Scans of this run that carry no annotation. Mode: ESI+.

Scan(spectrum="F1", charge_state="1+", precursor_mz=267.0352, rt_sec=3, data={
    91.0578: 100,
    73.0474: 99,
    229.0013: 35,
    252.9833: 25,
    267.0341: 22,
    265.0201: 20,
    227.0217: 10,
    211.0270: 7,
    251.0041: 7,
    225.0420: 7
})

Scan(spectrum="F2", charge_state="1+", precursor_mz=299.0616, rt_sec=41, data={
    299.0619: 100,
    283.0297: 18,
    219.8630: 18,
    281.0504: 13,
    73.0471: 10,
    266.9988: 7,
    166.0852: 5
})

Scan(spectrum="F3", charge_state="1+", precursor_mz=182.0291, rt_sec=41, data={
    159.0131: 100,
    130.9820: 24,
    116.9665: 18,
    144.9976: 16,
    156.9977: 8,
    80.9455: 6,
    158.9771: 6,
    139.9819: 4,
    154.9817: 4,
    175.0081: 4
})

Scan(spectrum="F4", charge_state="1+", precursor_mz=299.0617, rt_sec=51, data={
    299.0611: 100,
    283.0292: 17,
    219.8514: 8,
    281.0517: 6,
    146.9709: 4,
    250.7280: 4,
    73.0474: 4,
    84.0415: 3
})

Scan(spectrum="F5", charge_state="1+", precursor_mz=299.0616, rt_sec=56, data={
    299.0615: 100,
    283.0299: 20,
    219.8690: 11,
    203.9249: 6,
    285.0269: 5,
    281.0504: 5
})

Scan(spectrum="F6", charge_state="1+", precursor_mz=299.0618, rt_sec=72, data={
    299.0619: 100,
    283.0293: 23,
    219.8518: 7,
    91.0581: 5,
    281.0513: 5,
    62.9671: 4,
    187.9395: 4,
    142.0916: 4,
    240.1369: 4,
    212.0615: 4
})

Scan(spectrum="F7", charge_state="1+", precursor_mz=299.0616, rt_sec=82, data={
    299.0612: 100,
    283.0311: 22,
    219.8580: 19,
    73.0470: 6,
    281.0497: 6,
    285.0260: 5,
    101.9978: 5,
    189.0517: 5
})

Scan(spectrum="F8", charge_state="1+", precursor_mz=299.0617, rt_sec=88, data={
    299.0618: 100,
    283.0287: 19,
    219.8581: 18,
    281.0515: 10,
    285.0271: 9,
    266.9978: 6,
    79.9667: 6,
    77.9287: 5,
    72.0262: 5
})

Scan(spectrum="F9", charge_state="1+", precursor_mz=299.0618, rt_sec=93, data={
    299.0617: 100,
    283.0289: 15,
    219.8652: 14,
    281.0506: 7,
    285.0298: 5
})

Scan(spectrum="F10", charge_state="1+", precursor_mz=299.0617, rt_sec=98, data={
    299.0616: 100,
    283.0304: 15,
    221.8812: 10,
    285.0278: 9,
    281.0517: 6,
    221.8591: 6,
    53.9328: 5,
    256.3198: 5
})

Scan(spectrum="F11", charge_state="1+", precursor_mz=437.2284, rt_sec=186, data={
    318.0969: 100,
    74.0970: 43,
    256.0966: 34,
    228.0656: 28,
    274.1075: 26,
    218.0766: 21,
    364.1399: 20,
    188.1065: 15,
    178.0859: 14,
    246.0744: 10
})

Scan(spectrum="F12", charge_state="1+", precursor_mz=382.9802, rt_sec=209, data={
    106.0529: 100,
    217.2512: 17,
    147.0785: 13,
    217.2773: 9,
    303.3195: 7,
    77.9806: 4,
    227.0428: 4,
    110.9410: 4
})

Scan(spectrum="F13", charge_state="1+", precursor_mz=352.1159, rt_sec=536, data={
    352.1154: 100,
    334.1046: 19,
    303.3340: 5,
    202.8541: 5
})

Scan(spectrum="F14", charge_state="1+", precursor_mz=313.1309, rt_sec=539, data={
    313.1301: 100,
    241.1093: 43,
    285.0991: 29,
    240.1020: 18,
    268.0965: 15,
    213.1147: 11,
    284.0903: 5,
    257.1048: 4,
    285.1356: 4,
    212.1063: 3
})

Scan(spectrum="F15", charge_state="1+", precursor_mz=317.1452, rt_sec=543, data={
    271.1052: 100,
    270.1027: 28,
    269.1001: 22,
    289.1157: 19,
    288.1129: 4,
    287.1106: 3,
    268.0966: 3,
    213.1103: 2
})

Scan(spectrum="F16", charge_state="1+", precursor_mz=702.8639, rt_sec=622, data={
    226.9516: 100,
    90.9772: 68,
    158.9638: 64,
    361.7922: 5,
    259.0645: 5
})

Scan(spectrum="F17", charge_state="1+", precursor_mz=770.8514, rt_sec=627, data={
    226.9513: 100,
    90.9771: 67,
    158.9645: 58,
    362.9241: 10,
    91.0457: 6,
    616.7601: 6,
    107.0684: 6,
    181.8422: 6
})

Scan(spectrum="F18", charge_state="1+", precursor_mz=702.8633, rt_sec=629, data={
    226.9514: 100,
    90.9771: 67,
    158.9640: 67,
    188.8281: 5,
    460.4094: 5,
    310.0982: 5
})

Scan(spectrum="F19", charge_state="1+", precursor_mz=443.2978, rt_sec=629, data={
    443.2946: 100,
    217.8669: 16,
    385.2885: 12,
    90.9765: 10,
    99.1202: 4,
    105.9253: 3
})

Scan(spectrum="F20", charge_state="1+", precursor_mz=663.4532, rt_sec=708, data={
    495.2661: 100,
    439.2025: 71,
    383.1401: 47,
    327.0781: 38,
    551.3269: 33,
    57.0706: 27,
    607.3858: 9,
    345.3757: 6,
    461.6513: 5,
    197.8203: 4
})

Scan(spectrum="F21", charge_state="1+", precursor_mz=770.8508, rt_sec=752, data={
    226.9514: 100,
    90.9773: 67,
    158.9638: 63,
    362.9249: 10,
    238.1472: 8,
    95.0220: 7,
    287.8681: 7,
    56.0167: 7,
    181.1252: 7,
    193.9325: 6
})

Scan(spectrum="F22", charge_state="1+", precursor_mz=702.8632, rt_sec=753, data={
    226.9515: 100,
    158.9639: 61,
    90.9771: 58,
    362.9257: 7,
    586.2205: 5
})

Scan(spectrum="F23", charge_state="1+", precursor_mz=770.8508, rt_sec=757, data={
    226.9514: 100,
    90.9771: 67,
    158.9640: 64,
    602.6411: 7,
    207.7763: 6,
    357.9858: 6,
    294.9363: 5,
    355.2049: 5,
    100.9354: 5,
    516.8933: 5
})

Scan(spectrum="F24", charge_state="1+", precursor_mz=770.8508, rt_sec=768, data={
    226.9514: 100,
    90.9772: 71,
    158.9642: 56,
    362.9268: 7,
    637.9554: 5
})

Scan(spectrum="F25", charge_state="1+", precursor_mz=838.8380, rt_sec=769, data={
    226.9515: 100,
    90.9771: 66,
    158.9640: 53,
    362.9269: 13,
    303.3492: 11,
    294.9385: 6,
    732.0021: 5,
    76.9204: 5,
    401.7524: 5
})

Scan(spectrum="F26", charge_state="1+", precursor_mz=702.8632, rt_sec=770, data={
    226.9514: 100,
    90.9771: 69,
    158.9641: 64,
    225.0648: 4,
    305.0544: 4
})

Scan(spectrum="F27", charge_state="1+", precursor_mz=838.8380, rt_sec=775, data={
    226.9513: 100,
    158.9642: 56,
    90.9771: 41,
    362.9247: 16,
    303.3407: 8,
    226.9270: 7,
    729.0206: 5,
    146.9618: 5,
    226.9765: 5,
    294.9369: 4
})

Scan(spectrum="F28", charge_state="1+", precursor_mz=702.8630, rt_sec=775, data={
    226.9515: 100,
    90.9771: 70,
    158.9642: 64,
    226.9769: 5,
    225.0711: 5,
    362.9264: 5,
    320.1265: 5,
    544.5465: 3,
    414.0604: 3,
    225.0477: 3
})

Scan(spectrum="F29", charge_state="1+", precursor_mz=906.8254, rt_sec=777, data={
    226.9514: 100,
    158.9641: 48,
    90.9772: 48,
    362.9261: 25,
    161.7997: 6,
    223.9207: 6
})

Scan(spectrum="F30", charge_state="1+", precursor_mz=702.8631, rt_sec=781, data={
    226.9514: 100,
    90.9771: 70,
    158.9640: 60,
    362.9238: 6,
    144.0719: 3,
    357.2548: 2
})

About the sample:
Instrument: Q Exactive HF
Preparation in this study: Solid phase extraction of river water on C18, HLB or PPL cartridges; analysis by LC-MS/MS on a Q Exactive HF.
Sample: run type: pooled QC
Data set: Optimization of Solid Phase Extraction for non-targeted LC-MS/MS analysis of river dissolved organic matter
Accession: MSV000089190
